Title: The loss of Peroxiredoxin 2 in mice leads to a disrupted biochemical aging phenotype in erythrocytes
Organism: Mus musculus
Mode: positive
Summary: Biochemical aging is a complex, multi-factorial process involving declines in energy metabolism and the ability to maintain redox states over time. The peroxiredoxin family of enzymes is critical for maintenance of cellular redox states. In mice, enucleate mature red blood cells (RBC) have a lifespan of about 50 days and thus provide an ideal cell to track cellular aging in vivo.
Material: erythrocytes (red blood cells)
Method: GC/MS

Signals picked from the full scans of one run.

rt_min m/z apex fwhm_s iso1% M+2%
9.72 114.3 7.9e4 2 - -
9.72 96.1 7.8e4 3 - -
9.72 188.3 6.8e4 1 - -
9.72 109.2 6.7e4 1 - -
9.74 149.0 6.9e4 4 - -
9.74 358.2 1.1e5 1 30 21
9.74 211.2 1.0e5 1 - -
9.74 193.2 7.5e4 1 - -
9.74 357.2 2.4e5 1 - -
9.74 191.0 8.5e4 2 - -
9.74 316.1 6.7e4 2 - -
9.75 72.3 1.3e5 2 - -
9.75 281.2 9.4e4 9 - -
9.76 69.0 6.8e4 2 - -
9.77 206.4 1.5e5 1 - -
9.78 149.0 9.6e4 2 - -
9.80 71.6 1.1e5 4 - -
9.80 317.2 1.0e5 1 26 -
9.81 131.0 6.9e4 2 - -
9.81 221.1 1.1e5 2 - -
9.81 132.7 9.1e4 2 - -
9.81 341.2 7.1e4 1 - -
9.82 119.2 7.5e4 2 - -
9.83 331.2 2.9e5 1 28 18
9.83 195.1 1.0e5 2 - -
9.83 346.3 8.9e4 1 - -
9.83 96.0 8.4e4 3 - -
9.83 269.1 7.4e4 1 - -
9.83 91.1 6.7e4 1 - -
9.84 211.1 1.3e5 5 - -
9.84 252.2 1.1e5 2 - -
9.84 230.2 9.8e4 2 26 -
9.84 133.1 3.1e5 1 14 -
9.84 72.1 2.9e5 2 - -
9.84 157.1 2.7e5 1 - -
9.84 203.2 2.4e5 1 - -
9.84 145.2 1.6e5 2 - -
9.84 100.0 1.6e5 1 - -
9.84 218.2 1.3e5 1 - -
9.84 158.1 1.3e5 2 15 -
9.84 126.2 1.3e5 2 - -
9.84 76.0 9.2e4 1 - -
9.84 116.1 8.8e4 1 - -
9.84 70.9 7.3e4 3 - -
9.84 188.1 7.3e4 1 - -
9.84 244.3 7.3e4 1 - -
9.84 128.0 3.1e5 1 - -
9.84 131.1 2.0e5 1 - -
9.84 130.2 1.4e5 2 - -
9.84 146.0 1.4e5 2 - -
9.84 227.2 1.4e5 1 - -
9.84 127.1 1.3e5 1 - -
9.84 132.0 1.3e5 1 - -
9.84 229.3 1.2e5 1 - -
9.84 139.1 1.2e5 1 - -
9.84 142.1 1.1e5 1 - -
9.84 153.8 1.1e5 1 - -
9.84 114.1 1.0e5 1 - -
9.84 204.2 9.7e4 1 - -
9.84 56.1 9.2e4 1 - -
9.84 57.2 8.3e4 1 - -
9.84 54.2 6.8e4 2 - -
9.84 117.0 6.6e4 2 - -
9.84 99.2 6.5e4 2 - -
9.84 84.2 6.5e4 1 - -
9.85 59.1 1.4e5 1 - -
9.85 217.3 1.2e5 3 - -
9.85 216.3 1.1e5 1 - -
9.85 118.8 8.6e4 1 - -
9.85 114.9 6.6e4 2 - -
9.85 301.2 1.3e5 2 - -
9.86 208.7 8.6e4 2 - -
9.86 71.8 9.1e4 1 - -
9.87 387.3 1.4e5 2 - -
9.87 201.1 8.6e4 1 - -
9.87 129.0 2.6e5 3 - -
9.87 443.2 2.1e5 2 - -
9.87 225.1 1.6e5 2 - -
9.87 314.2 1.4e5 5 - -
9.87 444.2 1.2e5 2 - -
9.88 388.3 8.4e4 2 - -
9.88 58.8 8.1e4 2 - -
9.92 72.3 8.0e4 2 - -
9.94 69.1 7.2e4 2 - -
9.97 237.1 7.7e4 1 - -
9.97 146.3 7.0e4 3 - -
9.98 312.2 1.2e5 1 31 -
9.99 72.2 1.2e5 2 - -
9.99 206.3 8.9e4 2 - -
9.99 217.0 8.3e4 2 - -
10.00 96.0 7.1e4 1 - -
10.01 146.7 1.8e5 1 - -
10.02 95.5 7.7e4 2 - -
10.03 145.1 1.9e5 2 - -
10.03 238.0 1.5e5 1 - -
10.03 357.2 1.3e5 1 32 -
10.03 163.3 1.0e5 2 - -
10.03 222.1 9.5e4 1 - -
10.03 209.1 9.4e4 2 - -
10.03 205.2 9.3e4 1 - -
